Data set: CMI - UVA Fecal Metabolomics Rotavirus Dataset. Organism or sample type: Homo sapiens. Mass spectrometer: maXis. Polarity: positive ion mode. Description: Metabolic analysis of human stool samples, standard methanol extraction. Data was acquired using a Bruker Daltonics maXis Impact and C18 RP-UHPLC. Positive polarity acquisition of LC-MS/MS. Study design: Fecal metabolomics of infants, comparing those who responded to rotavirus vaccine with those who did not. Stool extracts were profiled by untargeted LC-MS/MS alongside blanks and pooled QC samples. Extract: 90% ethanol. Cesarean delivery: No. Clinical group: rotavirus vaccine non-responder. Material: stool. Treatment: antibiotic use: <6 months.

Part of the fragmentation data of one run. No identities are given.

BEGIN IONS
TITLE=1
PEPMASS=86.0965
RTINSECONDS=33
84.958 6
85.027 6
85.946 4
85.982 4
86.060 14
86.097 100
END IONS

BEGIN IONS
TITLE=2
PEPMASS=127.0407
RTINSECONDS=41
82.014 9
82.067 5
83.052 13
84.039 6
84.048 6
84.959 45
88.023 6
97.010 6
98.062 5
99.041 2
102.969 7
104.030 9
109.029 68
110.023 16
111.024 9
115.108 2
127.041 100
END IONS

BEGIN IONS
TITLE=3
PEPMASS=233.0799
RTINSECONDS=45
84.960 20
87.957 6
99.045 5
105.034 17
117.075 6
118.081 6
120.046 6
125.986 12
126.057 7
127.001 6
130.014 6
130.067 6
131.976 12
133.974 8
142.020 7
143.997 21
144.961 11
146.978 5
149.077 10
149.964 7
154.029 7
162.009 11
173.093 5
174.996 10
179.022 15
181.040 9
182.041 6
187.108 6
190.971 12
192.994 6
197.093 7
209.975 6
218.043 6
225.038 6
225.056 6
233.081 100
END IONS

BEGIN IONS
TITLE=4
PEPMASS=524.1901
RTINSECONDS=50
105.032 3
139.941 3
164.920 3
168.998 2
176.119 3
176.985 2
186.988 2
188.086 4
197.038 3
198.911 2
208.945 3
209.118 2
210.072 13
219.070 2
223.981 3
224.030 5
241.005 3
255.269 2
256.043 3
259.007 4
268.137 3
268.987 2
280.870 2
284.110 3
313.018 2
337.044 2
337.105 100
338.064 3
338.112 26
339.947 2
351.943 3
357.971 3
379.063 2
387.171 2
407.003 3
409.101 3
END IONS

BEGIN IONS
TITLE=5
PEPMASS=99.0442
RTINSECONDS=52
96.532 29
99.043 100
END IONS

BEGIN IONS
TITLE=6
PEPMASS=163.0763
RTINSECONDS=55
81.031 10
83.047 8
84.960 78
85.962 7
92.011 9
95.048 6
96.012 4
97.991 8
98.072 9
98.974 6
99.020 6
104.041 8
104.976 6
105.033 100
106.035 6
112.029 7
113.962 8
116.976 12
120.081 10
127.036 17
127.076 4
129.964 5
144.097 5
144.958 8
144.993 8
145.050 77
146.050 6
155.003 8
163.075 99
END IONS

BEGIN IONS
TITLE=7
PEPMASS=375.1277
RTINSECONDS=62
86.098 5
105.035 8
116.985 3
120.081 19
123.041 8
129.022 4
135.008 4
135.060 5
149.063 49
152.060 6
155.001 4
166.091 23
166.955 4
167.032 100
167.088 6
168.032 5
185.044 43
186.043 4
197.079 9
198.074 6
199.062 16
199.095 4
203.041 3
208.091 6
217.073 6
224.002 4
229.002 4
233.083 7
243.042 6
252.980 3
259.057 4
282.043 5
296.077 4
309.007 4
310.923 4
325.058 4
END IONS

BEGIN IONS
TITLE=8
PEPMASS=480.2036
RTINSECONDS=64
81.032 4
93.068 5
120.081 100
121.078 9
126.040 5
127.046 6
128.074 4
131.010 5
131.051 14
149.014 6
153.059 4
156.038 6
164.096 4
166.086 99
182.995 12
197.989 5
203.012 6
229.052 4
241.101 4
245.035 4
258.012 4
272.929 4
275.046 10
291.033 5
293.059 6
303.062 4
306.152 4
309.005 4
313.084 4
337.103 4
341.076 4
355.050 4
359.062 4
366.050 6
385.017 4
416.442 5
END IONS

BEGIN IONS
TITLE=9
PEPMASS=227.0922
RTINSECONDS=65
79.053 6
86.094 7
97.063 5
99.966 6
103.055 4
105.033 46
113.060 5
120.082 19
121.064 5
122.098 4
123.080 4
126.968 4
127.043 6
131.973 3
137.060 6
140.076 7
149.034 3
149.059 100
150.062 15
166.089 10
167.076 7
169.047 5
173.137 3
177.056 6
177.977 6
179.006 4
179.980 6
181.009 5
181.050 5
191.147 9
193.091 4
210.097 4
211.055 3
211.092 6
212.099 5
219.022 5
END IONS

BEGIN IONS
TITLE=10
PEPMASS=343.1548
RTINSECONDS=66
91.057 2
95.048 2
98.050 2
103.058 8
105.034 49
106.039 8
107.049 3
112.993 3
116.067 2
117.056 2
118.065 3
120.081 88
121.085 25
123.043 5
131.053 6
132.050 2
139.969 3
149.062 3
160.988 2
163.077 41
164.080 5
166.087 100
167.036 6
167.089 10
169.986 2
183.058 2
205.040 2
210.115 3
211.975 3
227.103 2
245.090 2
251.947 2
271.071 2
275.008 2
289.068 3
321.065 3
END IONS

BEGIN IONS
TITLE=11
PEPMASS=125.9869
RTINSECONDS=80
81.032 8
82.065 8
83.052 11
84.959 100
97.060 12
97.990 19
100.992 6
102.970 17
105.044 16
106.024 13
106.993 10
107.950 8
109.028 22
110.977 26
120.980 9
121.032 4
123.032 13
124.034 10
END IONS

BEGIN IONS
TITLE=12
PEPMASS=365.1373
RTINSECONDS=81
95.052 12
112.988 8
114.071 9
124.084 9
126.062 15
139.061 10
152.011 10
200.133 9
201.023 10
201.162 9
204.149 10
212.130 9
214.137 17
219.016 13
221.116 8
222.864 8
233.035 8
233.065 10
237.030 10
244.908 11
248.159 17
273.038 7
275.006 18
281.157 16
284.054 8
293.978 12
296.944 8
299.729 10
309.145 7
315.157 15
319.012 9
329.173 22
347.179 9
348.123 10
363.175 12
365.141 100
END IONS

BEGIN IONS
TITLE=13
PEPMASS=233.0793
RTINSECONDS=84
84.960 54
86.097 29
86.965 7
87.104 12
97.006 7
102.075 11
105.032 8
113.959 7
116.969 7
121.067 13
125.062 7
125.989 22
127.074 6
128.989 7
132.101 19
134.975 7
144.958 28
151.027 8
162.973 20
165.007 6
170.051 14
170.077 8
180.984 9
185.123 14
187.145 13
193.009 8
193.158 10
199.125 9
200.058 6
201.989 12
208.971 12
213.230 8
215.022 8
215.085 11
215.144 7
233.081 100
END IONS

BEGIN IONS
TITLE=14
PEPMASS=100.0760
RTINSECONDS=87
94.013 11
100.075 100
END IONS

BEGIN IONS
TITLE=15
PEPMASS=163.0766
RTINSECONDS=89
78.039 8
84.960 57
86.959 6
99.046 7
100.949 4
100.967 6
102.973 6
105.034 100
106.036 12
116.972 5
118.086 6
122.887 4
125.016 7
128.985 5
130.004 7
160.962 6
163.077 61
END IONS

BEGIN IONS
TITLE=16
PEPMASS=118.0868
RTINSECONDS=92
90.947 4
118.087 100
END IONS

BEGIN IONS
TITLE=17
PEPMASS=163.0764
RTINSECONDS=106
84.926 9
84.960 77
90.951 12
95.050 10
97.968 10
102.970 21
105.034 100
116.969 8
118.944 8
127.080 9
128.977 7
143.071 7
143.977 8
143.995 8
144.992 11
145.020 15
163.078 78
END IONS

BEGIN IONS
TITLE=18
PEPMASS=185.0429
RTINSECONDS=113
83.051 14
84.960 100
85.062 9
90.949 12
97.960 8
98.969 10
102.970 31
111.041 7
111.971 12
114.957 9
115.970 13
117.940 15
120.983 16
125.988 11
128.937 8
131.975 8
132.976 8
133.015 10
134.963 12
138.997 7
139.889 10
141.096 13
143.998 12
144.062 12
153.102 12
155.071 16
159.969 9
160.978 25
162.018 23
END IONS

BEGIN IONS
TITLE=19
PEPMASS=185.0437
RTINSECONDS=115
83.045 14
84.959 100
97.967 11
102.969 11
106.961 17
114.960 18
115.963 17
118.969 13
125.059 16
125.979 17
127.976 5
128.062 10
131.975 21
132.964 23
148.072 6
153.955 10
154.063 18
160.963 11
163.029 24
168.112 17
END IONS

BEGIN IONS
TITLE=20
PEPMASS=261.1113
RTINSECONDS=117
75.028 18
84.961 17
86.096 16
87.031 10
98.976 9
101.071 15
107.089 13
112.986 11
117.957 5
128.987 12
138.986 13
143.072 11
146.997 6
147.056 19
156.979 13
161.016 7
169.049 18
169.083 10
170.993 15
176.978 13
185.959 14
186.099 12
188.951 10
189.012 11
194.929 20
197.113 13
198.112 11
205.009 15
214.968 13
215.140 10
217.082 19
237.951 12
243.154 14
255.049 13
261.115 100
END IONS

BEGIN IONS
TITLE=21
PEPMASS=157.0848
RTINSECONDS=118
80.992 11
84.044 7
88.968 5
93.021 10
97.067 9
98.955 3
99.046 11
99.073 7
100.085 8
101.001 8
101.013 11
111.967 2
112.073 3
116.967 7
120.025 9
125.001 7
126.026 7
128.029 5
132.060 7
133.930 7
138.028 6
139.038 14
139.075 8
141.084 9
143.979 13
144.026 7
150.018 6
157.083 100
END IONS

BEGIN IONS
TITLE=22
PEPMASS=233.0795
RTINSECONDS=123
81.031 11
84.959 39
85.025 8
95.071 7
98.985 8
100.970 12
105.031 19
112.989 8
113.966 12
118.064 9
125.988 8
131.939 9
139.076 12
143.999 18
144.068 10
144.961 9
145.011 7
146.982 11
158.975 12
161.063 8
162.008 8
162.967 9
163.029 14
174.991 17
180.992 8
183.024 8
186.025 16
188.144 9
193.005 37
199.019 8
204.057 9
208.976 21
211.009 9
216.071 8
220.008 10
233.082 100
END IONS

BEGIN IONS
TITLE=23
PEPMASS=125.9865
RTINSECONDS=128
80.033 4
81.073 7
82.065 2
83.047 4
84.960 100
85.020 5
85.067 5
97.027 6
99.005 4
99.082 5
102.970 19
107.033 3
108.068 4
109.030 3
114.047 4
115.006 3
115.029 5
116.948 3
120.959 4
END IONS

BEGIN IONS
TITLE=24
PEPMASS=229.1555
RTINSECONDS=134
77.038 5
84.959 4
95.049 5
105.016 4
105.034 32
115.036 4
126.948 5
127.035 3
141.940 3
144.929 5
149.060 100
153.051 6
161.011 2
163.035 5
163.975 5
165.029 5
187.032 5
193.015 4
195.091 4
202.021 4
203.134 4
211.039 4
211.102 6
211.153 4
212.950 5
213.100 7
219.017 7
END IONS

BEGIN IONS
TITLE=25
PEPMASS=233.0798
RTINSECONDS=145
84.082 8
84.958 11
85.029 7
86.095 18
87.100 9
105.033 21
111.065 6
114.100 7
118.070 8
125.984 10
126.130 6
128.070 7
134.974 7
136.079 8
139.076 8
146.981 6
148.977 9
150.061 10
158.066 7
162.998 7
165.049 8
178.072 7
179.129 8
181.020 8
191.153 7
193.057 7
197.079 7
198.081 6
199.099 7
207.038 7
208.973 8
213.048 8
215.017 7
216.071 21
217.076 8
233.082 100
END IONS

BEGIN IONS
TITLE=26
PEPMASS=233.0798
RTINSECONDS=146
83.050 31
86.095 50
87.102 28
88.102 9
95.037 12
98.981 10
100.969 9
105.033 11
112.020 14
126.057 20
127.042 14
132.080 16
133.018 10
142.045 9
143.128 10
144.973 10
148.994 13
151.109 9
152.110 11
163.024 10
163.069 9
163.115 11
164.986 10
176.104 10
179.005 9
185.037 9
189.022 13
191.155 13
192.981 16
193.076 14
202.069 13
207.027 20
214.143 11
216.072 16
225.028 9
233.080 100
END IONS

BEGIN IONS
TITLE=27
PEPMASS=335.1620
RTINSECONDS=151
84.081 2
86.098 4
102.055 1
110.073 1
110.096 6
112.075 1
114.056 2
116.070 3
119.049 2
121.067 2
126.091 2
128.108 31
129.107 2
130.089 3
133.051 2
133.073 1
134.060 3
135.069 44
136.073 3
145.066 1
146.063 2
149.059 6
150.063 4
151.127 1
159.068 4
174.093 17
186.169 2
192.103 100
193.106 7
194.110 2
229.122 1
276.146 1
281.150 3
282.152 1
318.153 1
335.164 16
END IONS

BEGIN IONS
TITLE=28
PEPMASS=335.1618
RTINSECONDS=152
80.049 2
84.083 3
86.096 3
95.051 2
106.063 2
107.051 5
108.081 2
110.096 10
116.048 2
116.070 3
116.104 2
117.073 2
118.067 4
120.082 3
126.088 2
128.067 3
128.108 100
129.109 10
133.063 6
134.061 5
135.068 51
146.062 4
149.058 6
150.063 8
159.069 8
159.092 3
174.093 16
175.121 2
188.075 5
192.102 93
193.106 7
202.088 2
272.167 2
281.145 2
317.121 3
335.160 15
END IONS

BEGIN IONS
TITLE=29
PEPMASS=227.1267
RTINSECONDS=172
85.065 5
95.048 3
98.062 5
99.045 4
100.053 3
101.061 3
105.036 4
109.064 5
113.102 2
116.066 3
121.102 3
123.082 4
124.085 4
125.100 4
127.039 3
127.072 3
127.112 5
133.104 6
139.081 3
149.063 3
150.988 3
151.075 4
151.114 4
164.070 2
169.092 11
173.131 3
181.052 3
183.001 2
184.108 4
191.112 3
195.067 3
208.146 3
209.157 16
211.093 6
213.074 6
227.127 100
END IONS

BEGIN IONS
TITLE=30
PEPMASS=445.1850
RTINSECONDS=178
95.049 8
97.030 5
109.100 5
111.043 8
117.074 6
118.086 8
123.047 10
123.082 12
125.094 9
127.110 8
133.092 9
140.050 8
143.109 7
147.093 5
151.043 6
160.079 5
163.042 8
165.052 10
170.091 6
207.053 6
234.110 7
237.113 5
245.069 8
255.121 17
257.104 5
257.133 6
263.133 6
275.126 5
291.120 9
303.083 12
305.147 6
407.225 6
426.273 11
442.294 5
443.257 7
445.183 100
END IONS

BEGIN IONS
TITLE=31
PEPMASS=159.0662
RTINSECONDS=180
81.071 6
97.068 6
98.974 9
99.031 6
99.047 8
103.041 7
109.004 7
112.072 5
117.053 11
117.071 6
118.055 6
128.950 5
129.980 5
131.001 6
141.091 5
143.104 11
156.837 5
159.065 100
END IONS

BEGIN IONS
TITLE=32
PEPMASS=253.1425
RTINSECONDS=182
81.071 18
97.066 8
100.076 13
107.085 16
109.100 16
121.062 14
123.078 8
130.085 8
130.126 7
131.082 7
133.103 11
137.097 8
138.129 15
140.074 8
143.107 9
145.103 9
149.098 8
150.069 9
151.049 8
153.091 8
153.999 7
154.986 10
174.137 7
186.020 8
186.100 9
192.173 12
195.089 25
203.108 9
207.127 8
223.087 10
224.121 8
235.134 7
237.142 9
241.091 9
244.157 8
253.143 100
END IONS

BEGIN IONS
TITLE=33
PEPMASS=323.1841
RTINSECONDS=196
83.049 6
87.045 7
93.067 5
95.060 8
99.044 15
121.066 7
123.013 5
127.078 5
131.085 5
134.095 5
135.080 5
135.120 5
137.097 8
141.071 5
149.095 8
152.106 5
153.124 5
161.108 7
163.108 5
165.026 5
167.044 6
187.120 7
198.115 6
212.047 6
214.070 5
221.121 6
223.094 5
253.142 7
281.075 6
291.111 5
291.147 5
297.083 6
307.188 14
321.171 16
321.209 9
323.185 100
END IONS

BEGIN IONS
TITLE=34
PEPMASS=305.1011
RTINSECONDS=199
83.087 12
85.065 23
86.062 13
95.051 11
95.087 12
117.066 15
128.062 18
131.004 11
133.013 13
135.080 26
136.065 11
144.080 12
145.015 11
146.087 18
147.103 13
165.020 11
165.093 16
170.021 12
174.079 11
181.061 11
181.079 12
183.117 11
198.020 12
201.085 11
203.120 11
211.077 11
211.129 11
215.026 12
221.111 16
232.183 11
239.110 11
245.070 16
249.122 13
283.178 11
303.159 34
305.098 100
END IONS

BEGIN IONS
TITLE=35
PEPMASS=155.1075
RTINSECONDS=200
79.054 4
80.058 2
81.033 6
81.069 4
83.049 4
83.091 3
85.028 29
86.035 4
91.054 6
93.071 15
95.049 9
95.086 100
96.089 10
97.067 2
99.045 11
99.080 18
100.084 2
101.059 5
105.036 4
106.037 2
109.102 64
110.105 5
113.060 10
113.965 9
115.004 4
119.088 22
123.080 2
127.114 16
128.116 3
133.052 5
137.096 39
138.085 3
138.988 2
149.066 2
151.011 4
155.109 73
END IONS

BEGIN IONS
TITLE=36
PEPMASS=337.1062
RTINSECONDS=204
77.037 2
83.048 2
83.067 3
94.077 3
95.048 5
97.063 6
105.069 3
109.065 4
116.974 2
119.083 3
123.083 2
125.096 4
132.996 3
141.024 2
146.059 3
147.118 2
178.168 2
179.108 5
197.108 2
205.104 3
215.068 3
225.162 2
230.080 5
230.109 3
231.128 3
233.012 2
243.128 3
256.154 2
267.028 3
275.208 5
281.057 3
299.238 4
308.154 3
335.189 50
335.226 7
337.107 100
END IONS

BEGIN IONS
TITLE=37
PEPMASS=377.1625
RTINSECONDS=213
105.033 3
117.002 1
160.992 8
163.075 1
173.051 1
179.003 9
191.059 2
197.013 8
197.084 11
206.089 7
209.068 2
215.024 8
258.103 100
259.106 6
260.099 2
277.075 1
295.087 3
313.099 2
END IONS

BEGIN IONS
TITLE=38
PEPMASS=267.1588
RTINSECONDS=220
95.086 22
99.034 13
99.045 11
99.080 12
102.092 11
102.971 15
109.029 13
109.064 13
111.116 16
114.056 14
118.063 13
123.121 13
124.094 12
127.114 14
133.102 12
135.099 11
136.103 14
145.095 12
149.106 12
150.107 20
166.938 13
176.152 12
183.088 13
192.177 11
201.011 11
210.088 11
210.150 12
224.998 12
234.052 13
247.185 22
248.182 31
250.143 29
259.122 16
265.144 14
265.195 23
267.161 100
END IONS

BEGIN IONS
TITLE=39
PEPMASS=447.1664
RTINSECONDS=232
77.039 3
81.070 2
89.060 30
90.063 3
105.034 30
106.038 4
107.085 4
121.027 2
139.112 2
143.086 3
149.025 51
149.060 100
150.029 2
150.063 11
151.031 2
151.085 2
163.087 2
167.037 2
174.103 2
177.085 2
185.128 2
193.052 2
193.088 14
237.083 2
241.113 3
243.062 4
243.147 2
243.178 3
281.108 2
341.110 2
349.197 2
351.212 3
355.150 2
431.323 2
445.248 4
445.301 2
END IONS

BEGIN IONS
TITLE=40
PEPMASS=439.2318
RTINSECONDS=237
81.072 9
91.054 8
119.086 23
127.077 13
128.079 9
130.086 10
157.106 11
161.097 11
167.107 10
173.086 12
173.111 12
177.127 10
179.144 11
184.102 10
207.076 12
218.153 9
218.191 10
225.140 10
227.135 19
228.142 12
239.093 10
253.150 13
306.230 12
322.203 9
337.233 14
353.128 9
360.162 9
375.304 10
376.141 11
395.165 9
417.088 11
436.281 28
437.222 10
437.263 14
437.296 19
439.234 100
END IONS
